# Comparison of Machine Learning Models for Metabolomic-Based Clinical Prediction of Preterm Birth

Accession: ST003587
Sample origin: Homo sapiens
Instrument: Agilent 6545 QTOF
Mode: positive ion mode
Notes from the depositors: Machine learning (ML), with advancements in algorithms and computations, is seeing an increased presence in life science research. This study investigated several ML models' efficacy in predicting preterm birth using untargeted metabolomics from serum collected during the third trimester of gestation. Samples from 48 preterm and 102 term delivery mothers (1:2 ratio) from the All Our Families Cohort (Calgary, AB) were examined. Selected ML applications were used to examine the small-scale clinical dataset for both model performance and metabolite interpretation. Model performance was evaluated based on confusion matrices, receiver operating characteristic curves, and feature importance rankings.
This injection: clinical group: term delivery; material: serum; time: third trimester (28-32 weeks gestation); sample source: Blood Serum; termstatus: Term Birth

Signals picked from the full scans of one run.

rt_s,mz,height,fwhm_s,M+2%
59,148.060,6.7e2,6,-
59,208.094,6.5e2,5,-
59,306.151,6.5e2,4,-
59,157.097,6.3e2,4,-
59,337.146,4.1e2,5,-
59,156.102,3.9e2,1,-
59,211.069,3.3e2,7,-
60,186.149,1.2e3,7,-
60,241.155,6.0e2,8,-
60,216.159,4.6e2,6,-
60,328.222,4.4e2,3,-
60,311.195,4.4e2,6,-
60,251.175,3.8e2,4,-
60,281.143,3.3e2,3,-
60,263.110,2.1e3,6,-
60,282.119,5.9e2,7,-
60,204.123,5.7e2,7,-
60,234.169,5.7e2,6,-
60,198.113,5.7e2,7,-
60,172.133,5.1e2,7,-
60,187.090,4.7e2,4,-
60,170.118,4.2e2,6,-
60,224.089,5.5e2,6,-
60,247.078,4.9e2,8,-
60,184.073,3.7e2,6,-
60,176.099,3.4e2,2,-
60,230.063,3.3e2,6,-
61,205.048,1.5e3,8,-
61,70.065,1.2e3,7,-
61,90.055,6.2e2,9,-
61,168.077,5.0e2,13,-
61,194.117,4.8e2,5,-
61,211.108,4.3e2,5,-
61,120.065,1.7e3,7,-
61,170.080,1.2e3,10,-
61,152.069,9.5e2,8,-
61,187.109,7.8e2,7,-
61,146.081,7.3e2,6,-
61,159.063,6.1e2,9,-
61,205.068,5.3e2,20,-
61,155.082,3.5e2,4,-
61,291.104,8.0e2,7,-
61,142.047,5.2e2,8,-
61,209.089,5.0e2,8,-
62,128.070,1.0e3,9,-
62,240.084,8.7e2,8,-
62,123.092,8.0e2,8,-
62,194.556,6.1e2,7,-
62,184.058,4.7e2,8,-
62,242.111,3.2e2,4,-
62,229.119,9.9e2,8,-
62,129.066,5.9e2,8,-
62,102.055,5.4e2,12,-
62,158.092,5.2e2,7,-
62,226.068,4.2e2,9,-
62,173.042,3.8e2,7,-
62,299.195,3.7e2,5,-
62,262.128,1.0e3,8,-
62,126.055,8.6e2,11,-
62,127.072,5.0e2,22,-
62,204.088,3.4e2,6,-
63,148.097,2.1e3,8,-
63,160.097,1.2e3,8,-
63,284.169,9.6e2,7,-
63,162.076,5.7e2,7,-
63,93.055,4.4e2,14,-
63,172.041,3.6e2,4,-
63,234.097,3.5e2,5,-
63,202.107,1.5e3,9,-
63,188.092,1.4e3,7,-
63,158.043,1.4e3,9,-
63,133.031,1.2e3,7,-
63,217.121,7.3e2,7,-
63,172.096,7.3e2,7,-
63,232.117,7.3e2,8,-
63,216.097,6.7e2,10,-
63,159.028,4.4e2,7,-
63,231.084,1.0e3,9,-
63,180.101,9.0e2,11,-
63,190.107,8.7e2,7,-
63,174.112,8.0e2,9,-
63,213.122,5.0e2,4,-
64,176.091,4.5e2,5,-
64,192.087,1.1e3,8,-
64,261.094,3.9e2,8,-
64,278.122,3.3e2,4,-
64,260.113,1.2e3,12,-
65,220.118,1.1e3,8,-
65,187.057,2.2e3,10,-
65,104.071,4.5e2,10,-
65,151.061,3.8e2,5,-
65,943.987,3.5e2,12,-
66,140.032,9.9e2,9,-
66,90.091,6.9e2,13,-
66,137.046,5.6e2,10,-
66,224.936,4.8e2,9,-
67,223.048,1.1e3,10,-
67,166.978,5.0e2,6,-
67,182.951,1.1e3,9,-
67,226.934,3.4e2,4,-
67,96.044,2.1e3,5,-
67,158.049,8.4e2,6,-
67,172.956,6.4e2,9,-
67,100.075,5.4e2,8,-
68,131.929,1.6e3,8,-
68,199.108,9.1e2,3,-
68,143.031,7.1e2,6,-
68,91.054,3.6e2,5,-
68,156.036,1.3e3,9,-
68,165.054,1.0e3,7,-
68,98.984,8.5e2,11,-
68,260.043,5.1e2,4,-
68,119.048,3.7e2,5,-
68,352.090,4.4e2,3,-
68,943.988,4.2e2,5,-
68,175.047,3.8e2,3,-
69,176.550,1.5e3,5,-
69,152.032,1.4e3,3,-
69,133.926,4.9e2,7,-
69,184.949,4.8e2,9,-
69,184.058,3.4e2,2,-
69,114.025,1.1e3,7,-
69,94.017,6.4e2,11,-
69,286.044,6.3e2,5,-
69,146.973,5.6e2,7,-
69,147.031,4.0e2,3,-
69,88.018,4.0e2,6,-
69,209.059,1.9e3,8,-
69,104.039,1.3e3,7,-
70,85.498,1.1e3,6,-
70,81.009,9.9e2,6,-
70,202.060,5.5e2,12,-
70,215.070,1.5e3,3,-
70,166.085,1.2e3,8,-
70,113.030,1.1e3,6,-
70,115.018,4.3e2,4,-
70,116.963,3.4e2,3,-
71,157.083,6.0e2,7,-
71,120.014,5.2e2,9,-
71,131.001,1.9e3,7,-
71,188.000,1.3e3,7,-
71,112.991,1.1e3,8,-
71,289.020,3.4e2,3,-
71,75.010,1.5e3,6,-
71,191.972,8.4e2,4,-
71,136.048,7.8e2,3,-
71,87.019,5.0e2,5,-
71,161.029,3.6e2,5,-
72,193.997,8.7e2,6,-
72,137.019,5.4e2,5,-
72,90.507,5.1e2,3,-
72,105.934,4.8e2,5,-
72,90.008,3.4e2,5,-
72,155.030,3.4e2,3,-
72,158.962,1.2e3,4,-
72,191.052,1.1e3,15,-
72,130.966,4.8e2,4,-
72,78.997,3.9e2,4,-
72,149.046,2.2e3,2,-
72,205.047,6.6e2,2,-
72,77.513,4.5e2,5,-
73,167.091,9.3e2,3,-
73,251.043,7.6e2,3,-
73,162.050,6.6e2,2,-
73,284.169,7.6e2,2,-
73,248.080,5.9e2,3,-
73,208.069,5.2e2,2,-
73,214.068,1.8e3,7,-
73,313.080,8.3e2,12,-
73,146.092,7.1e2,4,-
73,196.042,6.2e2,5,-
73,230.064,5.4e2,3,-
73,352.090,3.4e2,3,-
74,199.117,2.2e3,2,-
74,219.097,1.2e3,3,-
74,204.159,6.6e2,5,-
74,203.139,6.0e2,3,-
74,267.169,5.3e2,3,-
74,315.001,4.2e2,4,-
74,302.120,1.5e3,4,-
74,218.103,1.5e3,4,-
74,186.112,1.4e3,4,-
74,196.096,1.4e3,4,-
74,217.067,1.3e3,8,-
74,208.154,1.3e3,3,-
74,144.102,1.2e3,4,-
74,395.302,1.2e3,3,-
74,153.040,1.1e3,3,-
74,328.222,1.1e3,4,-
74,299.029,9.9e2,4,-
74,143.032,9.1e2,7,-
74,219.095,8.9e2,3,-
74,149.080,8.8e2,4,-
74,318.079,8.2e2,3,-
74,154.085,8.1e2,12,-
74,312.110,7.6e2,3,-
74,146.117,7.4e2,4,-
74,216.097,7.2e2,4,-
74,439.328,6.5e2,2,-
74,170.117,6.2e2,4,-
